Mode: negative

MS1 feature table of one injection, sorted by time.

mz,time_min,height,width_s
187.848,3.75,3.0e0,3
103.922,3.76,1.0e1,4
117.928,3.77,9.1e0,4
146.938,3.79,1.3e1,8
100.932,3.80,9.9e0,6
447.044,3.82,3.7e1,4
812.299,3.82,2.5e1,3
310.090,3.82,2.4e1,3
277.074,3.83,2.5e1,5
524.999,3.83,1.9e1,4
809.193,3.84,3.2e1,2
833.175,3.84,1.1e1,2
191.033,3.85,3.2e1,4
509.987,3.85,2.9e1,3
694.261,3.85,2.8e1,2
535.046,3.85,2.8e1,3
608.176,3.85,1.8e1,3
907.067,3.85,1.2e1,3
629.964,3.86,3.5e1,3
646.960,3.86,3.4e1,3
443.049,3.86,3.1e1,3
520.002,3.86,2.8e1,3
969.089,3.86,2.6e1,3
183.017,3.86,2.5e1,3
784.132,3.86,1.6e1,6
857.148,3.86,1.3e1,2
580.071,3.88,1.7e1,3
117.929,3.88,1.2e1,10
532.979,3.92,3.7e1,3
1011.044,3.92,2.1e1,2
1000.188,3.92,1.7e1,3
661.118,3.92,8.8e0,3
547.022,3.93,3.0e1,4
492.062,3.93,2.3e1,3
573.995,3.93,1.5e1,4
235.062,3.93,5.1e0,4
162.896,3.95,9.0e0,5
195.065,3.96,3.7e1,3
917.252,3.96,2.4e1,4
916.091,3.96,2.2e1,6
103.919,3.96,8.1e0,4
535.995,3.97,3.7e1,4
739.196,3.97,2.7e1,3
583.956,3.97,1.7e1,3
538.965,3.97,9.1e0,5
531.042,3.98,3.4e1,2
179.070,3.98,1.8e1,4
796.217,3.98,1.2e1,3
708.067,3.98,7.1e0,7
121.032,4.00,1.9e1,4
668.202,4.01,2.1e1,3
706.210,4.01,1.9e1,3
161.046,4.02,2.9e1,2
503.155,4.02,9.1e0,4
651.097,4.03,2.2e1,4
632.037,4.03,1.4e1,2
565.149,4.03,7.1e0,4
173.867,4.05,7.1e0,2
372.049,4.06,1.4e1,4
537.197,4.06,8.1e0,4
102.948,4.07,1.9e1,7
156.897,4.07,4.1e0,4
507.165,4.08,1.9e1,3
103.920,4.09,1.6e1,7
123.902,4.09,5.1e0,4
747.248,4.10,2.6e1,6
585.198,4.11,1.5e1,4
206.972,4.11,1.3e1,8
145.930,4.12,8.1e0,4
101.943,4.12,7.1e0,3
784.155,4.13,1.1e1,9
648.159,4.15,2.9e1,3
352.855,4.15,5.1e0,4
1341.364,4.16,1.7e1,3
1004.372,4.16,1.3e1,3
733.244,4.16,5.1e0,5
370.081,4.17,3.3e1,3
667.190,4.17,1.8e1,7
959.367,4.17,1.5e1,4
649.149,4.17,7.1e0,4
137.009,4.18,3.6e1,2
102.947,4.18,2.4e1,7
117.929,4.18,8.1e0,5
659.115,4.19,1.4e1,3
152.904,4.19,6.1e0,4
769.207,4.20,2.5e1,3
163.043,4.20,1.3e1,5
513.193,4.20,1.0e1,4
749.110,4.21,8.1e0,4
218.863,4.22,1.1e1,5
173.872,4.22,6.1e0,4
115.922,4.24,1.2e1,7
477.061,4.24,8.1e0,4
797.290,4.24,6.1e0,3
183.020,4.25,1.3e1,4
118.992,4.25,6.1e0,5
596.164,4.26,3.0e1,4
324.104,4.27,1.6e1,4
163.038,4.27,9.1e0,4
335.041,4.28,3.7e1,2
968.198,4.28,2.6e1,4
479.964,4.28,1.4e1,5
146.931,4.28,9.8e0,5
101.025,4.29,3.5e1,3
431.194,4.29,1.7e1,4
372.048,4.29,1.0e1,6
113.020,4.30,1.3e1,4
503.006,4.30,6.8e0,3
103.919,4.30,9.1e0,7
531.107,4.30,4.1e0,4
530.116,4.31,1.3e1,5
663.111,4.31,5.1e0,6
581.195,4.32,3.6e1,4
756.213,4.33,2.0e1,4
183.016,4.33,1.7e1,4
145.929,4.35,1.0e1,7
943.343,4.35,3.4e1,2
159.905,4.35,3.0e0,3
102.950,4.36,2.7e1,10
740.203,4.36,2.7e1,3
853.154,4.36,2.2e1,4
852.139,4.37,2.5e1,5
431.096,4.37,1.7e1,4
134.988,4.38,1.2e1,8
447.056,4.38,6.1e0,3
523.206,4.41,2.4e1,4
581.181,4.41,1.4e1,2
100.935,4.41,6.1e0,5
806.139,4.42,5.1e0,5
620.116,4.44,2.0e1,4
117.931,4.45,1.3e1,12
229.014,4.45,3.0e0,3
146.942,4.46,1.7e1,8
795.307,4.46,1.7e1,4
174.876,4.46,1.1e1,6
828.307,4.46,2.8e1,4
103.920,4.46,1.1e1,12
100.931,4.47,1.1e1,3
118.996,4.47,7.1e0,5
101.944,4.47,6.1e0,7
971.379,4.47,3.0e0,2
635.162,4.48,1.4e1,3
174.880,4.48,8.6e0,3
423.188,4.49,2.0e1,4
115.920,4.50,2.1e1,15
777.240,4.50,1.0e1,4
345.913,4.51,1.7e1,4
548.991,4.51,1.7e1,4
491.041,4.51,7.1e0,3
519.028,4.52,3.6e1,4
571.986,4.52,3.2e1,4
285.001,4.52,3.1e1,4
154.054,4.52,3.0e1,3
692.911,4.52,2.8e1,4
493.060,4.52,2.7e1,3
993.089,4.52,2.6e1,3
223.098,4.52,1.6e1,3
580.978,4.52,1.3e1,3
196.883,4.52,1.1e1,3
332.022,4.52,3.1e1,5
152.893,4.52,3.0e1,3
980.095,4.52,2.6e1,3
372.041,4.52,9.1e0,7
724.911,4.52,9.1e0,4
599.960,4.52,6.1e0,3
154.904,4.53,5.3e0,3
101.936,4.54,5.1e0,7
103.917,4.57,1.0e1,4
102.951,4.57,2.2e1,4
754.240,4.58,3.0e1,4
695.085,4.60,2.2e1,4
1157.335,4.60,1.6e1,3
100.935,4.61,1.1e1,7
114.931,4.61,5.1e0,4
665.131,4.63,1.9e1,3
102.947,4.63,2.6e1,21
1029.288,4.63,1.0e1,4
218.867,4.63,8.1e0,4
478.065,4.64,2.5e1,3
618.105,4.66,2.8e1,3
218.874,4.68,9.1e0,2
633.267,4.68,6.1e0,5
447.056,4.69,1.1e1,5
633.251,4.69,5.1e0,6
173.866,4.71,7.8e0,5
102.952,4.72,2.0e1,5
190.929,4.72,1.1e1,7
676.070,4.72,5.1e0,4
401.806,4.73,5.1e0,4
454.018,4.74,3.3e1,5
811.272,4.74,6.1e0,4
101.942,4.74,7.1e0,4
397.149,4.75,2.9e1,4
102.947,4.76,2.1e1,8
542.072,4.76,1.8e1,3
719.278,4.76,1.0e1,6
855.317,4.77,3.2e1,5
100.935,4.77,1.5e1,6
152.899,4.77,9.1e0,4
207.013,4.78,3.7e1,4
